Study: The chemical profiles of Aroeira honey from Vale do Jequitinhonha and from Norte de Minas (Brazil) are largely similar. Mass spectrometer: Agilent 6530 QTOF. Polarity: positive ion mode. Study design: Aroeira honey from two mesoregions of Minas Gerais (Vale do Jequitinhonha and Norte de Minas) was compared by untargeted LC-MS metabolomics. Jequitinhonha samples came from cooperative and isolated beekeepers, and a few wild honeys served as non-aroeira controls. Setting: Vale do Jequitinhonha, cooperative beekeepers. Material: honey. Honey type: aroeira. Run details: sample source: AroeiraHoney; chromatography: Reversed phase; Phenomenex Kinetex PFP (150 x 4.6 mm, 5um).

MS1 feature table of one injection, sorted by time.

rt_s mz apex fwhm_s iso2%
489 273.122 1.9e3 5 -
489 149.063 1.6e3 7 -
489 363.118 1.1e3 4 -
489 266.138 2.9e3 4 -
489 320.187 2.6e3 4 -
489 120.079 1.7e3 5 -
489 204.066 1.3e3 4 -
489 150.123 1.1e3 3 -
490 327.135 3.4e3 5 -
490 201.104 3.3e3 4 -
490 334.107 1.1e3 22 -
491 186.150 1.2e3 8 -
491 441.298 1.1e3 15 -
492 116.932 1.3e3 7 -
492 150.127 1.1e3 5 -
492 279.122 3.8e3 4 -
492 371.168 2.8e3 9 -
492 455.152 1.7e3 4 -
492 119.086 1.5e3 8 -
492 323.112 1.2e3 9 -
492 289.118 1.2e3 6 -
492 150.095 1.1e3 6 -
492 138.099 1.0e3 5 -
493 451.172 1.8e3 4 -
493 297.240 1.7e3 22 -
493 111.081 1.4e3 3 -
493 223.065 1.2e3 3 -
493 225.110 2.8e3 8 -
493 123.080 1.9e3 4 -
493 239.058 1.8e3 4 -
493 112.955 1.5e3 13 -
493 253.095 1.5e3 5 -
493 227.125 1.2e3 9 -
493 391.204 1.1e3 7 -
493 217.109 1.1e3 3 -
493 265.026 1.0e3 3 -
494 269.070 3.7e3 4 -
494 109.101 2.3e3 6 -
494 158.060 1.3e3 5 -
494 389.132 4.6e3 7 -
494 347.123 2.0e3 6 -
494 123.100 1.1e3 7 -
495 140.957 1.3e3 23 -
495 122.970 1.3e3 10 -
495 411.112 1.3e3 5 -
495 238.097 1.1e3 4 -
495 258.109 1.0e3 6 -
496 188.070 3.9e3 8 -
496 331.132 3.4e3 12 -
496 303.136 2.7e3 7 -
496 165.063 1.3e3 4 -
496 276.122 1.9e3 5 -
496 332.114 1.7e3 11 -
496 218.067 1.2e3 6 -
496 126.948 1.1e3 11 -
496 109.076 1.0e3 6 -
497 317.186 3.1e3 4 -
497 146.060 2.6e3 5 -
497 276.125 2.0e3 5 -
497 149.057 1.7e3 4 -
497 118.065 1.5e3 6 -
497 323.202 1.4e3 4 -
497 124.039 1.1e3 23 -
497 119.073 4.0e3 5 -
497 321.146 2.9e3 7 -
497 135.045 2.5e3 3 -
497 172.112 1.7e3 7 -
497 211.088 1.6e3 4 -
497 218.116 1.4e3 5 -
497 398.182 1.1e3 4 -
498 120.081 2.8e3 8 -
498 355.187 1.6e3 4 -
498 185.106 1.5e3 7 -
498 218.118 1.5e3 7 -
498 103.055 1.4e3 7 -
499 152.904 1.3e3 9 -
499 174.078 1.3e3 5 -
499 131.049 1.2e3 6 -
499 123.098 1.1e3 6 -
499 259.080 1.1e3 15 -
499 179.069 1.0e3 11 -
499 329.115 1.5e3 8 -
500 122.968 1.7e3 11 -
500 229.099 2.0e3 4 -
500 137.964 1.4e3 14 -
500 185.109 1.2e3 4 -
501 186.150 1.5e3 6 -
502 156.078 1.4e3 7 -
502 274.107 1.2e3 3 -
502 345.147 3.6e3 5 -
502 154.976 1.0e3 21 -
503 127.038 1.6e3 21 -
503 329.172 1.6e3 6 -
503 297.241 1.6e3 14 -
503 405.166 1.3e3 6 -
503 267.118 1.2e3 3 -
503 467.192 1.2e3 4 -
503 289.118 2.8e3 3 -
503 463.171 2.5e3 7 -
503 304.130 1.8e3 5 -
